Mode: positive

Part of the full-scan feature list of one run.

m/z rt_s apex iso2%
158.961 22 7.0e1 -
141.958 37 1.2e2 -
110.001 42 7.3e2 -
112.006 42 2.7e2 -
640.879 42 1.5e2 -
224.991 42 1.3e2 -
638.878 42 1.3e2 -
114.988 42 1.3e2 -
382.927 42 1.2e2 -
413.878 42 9.3e1 -
213.918 42 8.9e1 -
202.973 42 8.4e1 -
412.918 42 5.7e1 -
223.988 43 3.4e2 -
111.009 43 2.5e2 -
200.972 43 2.3e2 -
225.988 43 1.3e2 -
128.020 43 1.1e2 -
184.963 43 1.1e2 -
641.870 43 1.1e2 -
140.965 43 9.8e1 -
183.964 43 9.7e1 -
383.926 43 8.3e1 -
201.976 43 7.9e1 -
270.944 43 6.2e1 -
182.962 43 2.9e2 -
184.959 43 9.9e1 -
214.913 43 6.4e1 -
255.938 43 5.8e1 -
320.866 45 3.1e2 -
426.819 46 1.6e2 -
512.781 46 1.0e2 -
914.594 46 1.0e2 -
764.663 46 8.3e1 -
1182.468 46 7.7e1 -
1266.432 46 7.5e1 -
830.651 46 7.2e1 -
1218.448 46 5.9e1 -
1099.504 46 5.9e1 -
662.728 46 5.4e1 -
694.678 47 2.2e2 -
778.640 47 2.2e2 -
444.792 47 2.1e2 -
510.782 47 2.1e2 -
190.912 47 2.0e2 -
358.835 47 2.0e2 -
862.599 47 2.0e2 -
1116.481 47 1.6e2 -
948.557 47 1.6e2 -
780.634 47 1.5e2 -
678.702 47 1.4e2 -
1100.509 47 1.3e2 -
762.663 47 1.3e2 -
846.626 47 1.2e2 -
462.762 47 1.2e2 -
932.581 47 1.0e2 -
1016.548 47 1.0e2 -
1284.402 47 9.4e1 -
848.620 47 9.0e1 -
1166.468 47 7.4e1 -
1352.390 47 7.2e1 -
1107.497 47 6.9e1 -
1023.531 47 6.9e1 -
360.833 47 6.1e1 -
1242.427 47 5.3e1 -
428.820 47 5.2e1 -
1420.372 47 5.2e1 -
290.843 47 3.1e3 -
206.880 47 1.8e3 -
542.725 47 1.3e3 57
292.845 47 1.1e3 -
122.922 47 1.1e3 -
526.753 47 7.2e2 -
208.885 47 6.3e2 -
274.873 47 5.9e2 -
442.792 47 4.9e2 -
528.752 47 3.4e2 -
124.924 47 2.4e2 -
374.808 47 2.2e2 -
626.689 47 2.1e2 -
546.723 47 1.8e2 -
710.651 47 1.7e2 -
276.872 47 1.5e2 -
878.579 47 1.5e2 -
696.678 47 1.4e2 -
294.846 47 1.4e2 -
962.536 47 1.1e2 -
1114.483 47 1.0e2 -
376.806 47 9.8e1 -
1184.474 47 9.3e1 -
1073.495 47 8.6e1 -
1031.525 47 8.4e1 -
1039.506 47 7.8e1 -
1157.463 47 6.6e1 -
1199.438 47 6.4e1 -
1158.451 47 6.3e1 -
1186.464 47 5.9e1 -
1350.388 47 5.9e1 -
210.885 47 5.5e1 -
458.767 48 9.9e2 48
716.609 48 1.0e2 -
208.972 49 1.1e3 -
222.989 49 4.1e2 -
185.032 49 8.7e2 -
171.017 49 2.9e2 -
175.119 49 2.2e2 -
222.031 49 2.0e2 -
133.061 49 1.3e2 -
105.111 49 1.3e2 -
147.075 50 6.4e2 -
184.074 50 1.8e2 -
134.046 50 7.1e1 -
130.047 50 4.7e2 -
305.134 50 1.2e2 -
131.053 51 5.6e1 -
148.058 51 5.1e2 -
102.055 51 1.2e2 -
104.070 52 1.6e2 -
219.031 53 9.1e1 -
455.112 54 3.8e2 -
138.055 54 8.5e1 -
293.061 55 5.3e2 -
263.016 55 3.0e2 -
116.068 56 3.9e2 -
427.093 56 7.0e1 -
161.093 56 7.0e1 -
383.077 56 5.5e2 -
490.178 56 2.1e2 -
527.155 56 1.5e2 -
543.128 57 9.8e2 -
325.110 57 6.6e2 -
343.122 57 3.5e2 -
127.038 57 2.8e2 -
685.238 57 1.6e2 -
289.091 57 1.4e2 -
277.107 57 1.4e2 -
123.055 57 1.3e2 -
163.061 57 1.2e2 -
883.256 57 8.8e1 -
514.125 57 7.2e1 -
271.080 57 6.9e1 -
261.038 57 6.6e1 -
1080.256 57 6.5e1 -
885.250 57 6.5e1 -
1054.308 57 6.1e1 -
109.028 57 6.0e1 -
381.066 57 2.6e3 -
276.118 57 4.6e2 -
738.149 57 2.2e2 20
1065.311 57 1.4e2 -
707.211 57 1.4e2 -
541.134 57 1.1e2 -
484.113 57 9.8e1 -
558.084 57 9.2e1 -
712.693 57 8.3e1 -
279.049 57 8.1e1 -
883.744 57 6.5e1 -
618.234 57 5.3e1 -
725.193 57 5.3e1 -
382.077 58 7.1e2 -
365.103 58 6.5e2 -
396.035 58 1.3e2 -
275.994 58 8.6e1 -
414.046 58 7.1e1 -
837.125 58 5.6e1 -
859.117 59 5.6e1 -
247.044 59 6.4e1 -
517.003 60 5.2e1 -
118.086 61 6.4e1 -
185.009 67 6.7e1 -
185.006 67 8.3e1 -
277.969 67 7.6e1 -
276.121 71 7.4e1 -
118.086 78 1.0e2 -
261.058 79 5.4e1 -
348.073 79 1.5e2 -
161.094 80 6.5e1 -
185.008 82 2.5e2 -
150.058 88 1.2e2 -
169.012 88 2.8e2 -
462.979 88 1.5e2 -
242.990 88 1.2e2 -
337.087 88 1.1e2 -
113.023 88 1.0e2 -
125.024 88 8.5e1 -
143.034 88 7.4e1 -
141.019 88 6.9e1 -
222.065 88 6.1e1 -
227.017 89 1.9e2 -
322.081 89 5.6e1 -
393.982 90 2.5e2 -
139.003 90 1.8e2 -
438.980 90 1.8e2 -
437.970 90 1.7e2 -
129.017 90 1.7e2 -
215.017 90 1.2e2 -
449.977 90 6.6e1 -
111.009 90 5.7e1 -
130.049 95 6.3e1 -
141.960 105 6.3e1 -
267.059 111 5.8e1 -
113.034 111 2.4e2 5
613.153 113 6.5e1 -
182.079 114 4.5e2 -
165.054 114 3.3e2 -
307.078 114 1.4e2 -
123.044 114 6.8e1 -
147.046 114 6.6e1 -
136.075 114 1.6e2 -
101.022 114 1.5e2 -
189.957 114 5.9e1 -
346.054 115 7.7e1 -
132.100 118 3.1e2 -
348.069 119 2.2e2 -
269.108 120 4.8e2 -
136.060 120 4.1e2 -
132.100 123 4.3e2 -
152.056 124 2.8e2 -
113.965 149 6.2e1 -
166.083 154 5.9e2 -
120.078 154 4.7e2 -
167.090 154 7.3e1 -
220.121 164 1.7e2 -
259.041 172 5.4e1 -
319.136 177 9.1e1 -
141.960 184 5.3e1 -
235.146 187 1.5e2 -
130.968 190 5.8e1 -
188.068 193 4.5e2 -
205.097 193 1.6e2 -
411.090 195 8.2e1 -
177.055 204 1.6e2 -
409.071 204 6.2e1 -
347.130 214 9.2e1 -
177.055 215 6.7e1 -
581.145 218 1.3e3 8
438.185 219 5.5e1 -
158.962 221 9.6e1 -
130.967 221 5.6e1 -
113.965 227 5.9e1 -
634.061 229 5.4e1 -
581.141 229 4.7e3 11
603.130 229 1.6e2 -
613.138 229 1.2e2 10
580.138 229 1.1e2 -
563.137 229 9.1e1 -
579.128 229 7.3e1 -
565.150 234 2.0e3 9
587.133 234 8.8e1 -
233.084 235 5.7e1 -
610.154 236 6.5e1 -
611.155 237 2.9e3 9
449.107 237 8.5e1 -
664.069 237 8.2e1 -
643.148 237 6.2e1 -
633.144 237 9.0e1 -
595.164 241 7.1e1 -
618.063 245 1.0e2 -
619.065 245 7.5e1 -
592.107 245 6.6e1 -
566.155 245 2.7e3 6
587.135 245 2.4e2 -
547.143 245 2.4e2 9
1151.279 245 9.4e1 -
1129.301 245 8.6e1 -
664.067 245 5.6e1 -
665.087 245 5.6e1 -
1182.220 246 7.8e1 -
339.071 247 1.5e2 -
449.105 249 3.6e2 -
547.145 251 8.3e1 -
565.149 251 2.5e3 -
587.137 251 1.3e2 -
551.136 252 5.9e2 -
535.143 253 1.2e2 -
567.157 254 1.2e2 -
463.120 255 5.7e2 -
445.111 256 6.0e1 -
236.181 257 3.4e2 -
235.173 257 1.0e3 -
596.167 258 2.0e3 7
433.109 258 2.0e2 -
648.074 258 1.7e2 -
618.148 258 6.6e1 -
649.081 259 1.3e2 -
1242.225 259 8.6e1 -
480.221 261 7.3e1 -
535.143 262 7.7e1 -
179.070 264 7.5e1 -
401.159 264 1.2e2 -
395.092 264 9.3e1 -
385.162 264 8.5e1 -
197.080 264 5.2e1 -
757.193 265 2.7e2 12
482.238 266 5.2e1 -
625.167 266 5.3e3 11
787.206 266 4.3e2 -
647.152 266 1.8e2 -
678.082 266 1.4e2 -
463.120 266 1.1e2 -
535.136 268 3.2e3 -
517.134 268 5.9e1 -
557.126 268 1.8e2 -
609.176 268 9.9e1 -
480.220 269 5.6e1 -
565.152 273 4.2e2 -
433.116 274 1.1e2 -
346.212 276 8.4e1 -
347.166 278 5.2e1 -
503.187 281 1.2e2 -
447.123 283 1.1e3 -
429.115 283 1.5e2 -
463.121 284 6.4e1 -
463.128 284 7.0e1 -
669.165 285 3.2e2 -
449.107 285 1.2e2 -
801.220 292 1.1e3 14
499.122 292 9.4e1 -
477.133 292 1.5e3 7
459.127 292 1.2e2 -
741.198 293 5.2e2 9
565.151 293 1.9e2 7
331.083 293 1.7e2 -
177.053 293 5.4e1 -
771.208 294 1.6e3 14
331.079 294 1.4e2 -
655.184 296 1.5e2 -
360.226 296 1.1e2 -
182.191 299 7.6e1 -
595.160 300 1.4e2 -
595.165 301 1.7e2 -
639.188 303 3.6e2 -
577.152 307 2.3e2 -
347.076 307 5.3e1 -
741.196 308 6.5e1 -
771.210 311 6.5e1 -
128.952 312 6.2e1 -
875.221 316 7.2e1 -
1038.172 319 6.5e1 -
493.124 319 2.9e3 -
985.255 319 2.3e2 21
492.120 319 6.7e1 -
588.078 319 6.0e1 -
463.121 321 1.9e2 -
214.181 321 5.4e1 -
130.967 326 7.5e1 -
741.203 330 8.6e1 -
493.132 332 2.1e2 -
689.203 333 2.3e2 8
719.215 333 2.3e2 12
515.156 333 9.8e1 -
759.208 333 5.6e1 -
689.203 343 2.5e2 14
579.132 345 5.3e2 8
128.952 351 5.6e1 -
141.961 353 5.2e1 -
775.206 355 1.0e2 -
237.961 357 5.8e1 -
775.205 364 1.5e2 15
130.968 396 7.0e1 -
158.960 397 1.1e2 -
128.953 399 5.9e1 -
113.965 407 7.1e1 -
141.960 407 5.4e1 -
128.952 411 6.2e1 -
331.081 426 1.9e2 -
527.153 427 5.2e1 -
113.963 428 5.7e1 -
711.366 429 7.4e1 -
383.151 429 5.7e1 -
351.212 430 3.1e2 -
275.199 430 3.1e2 -
364.134 430 1.1e2 -
352.224 430 7.5e1 -
293.211 430 1.7e2 -
710.371 430 9.6e1 -
195.140 430 8.3e1 -
295.228 455 1.6e2 -
353.229 455 2.6e2 -
195.138 455 1.1e2 -
714.400 455 7.9e1 -
715.401 455 6.9e1 -
295.224 456 1.4e2 -
266.060 456 6.4e1 -
307.087 456 7.3e1 -
385.164 457 5.5e1 -
179.144 462 1.6e2 -
197.152 462 5.6e1 -
161.133 462 1.5e2 -
269.084 462 5.7e1 -
238.067 463 6.5e1 -
279.093 464 5.8e1 -
141.961 473 5.3e1 -
113.965 489 7.2e1 -
186.958 504 5.6e1 -
141.961 507 5.4e1 -
128.953 509 6.0e1 -
158.962 524 1.4e2 -
128.953 528 5.5e1 -
409.161 545 2.4e2 -
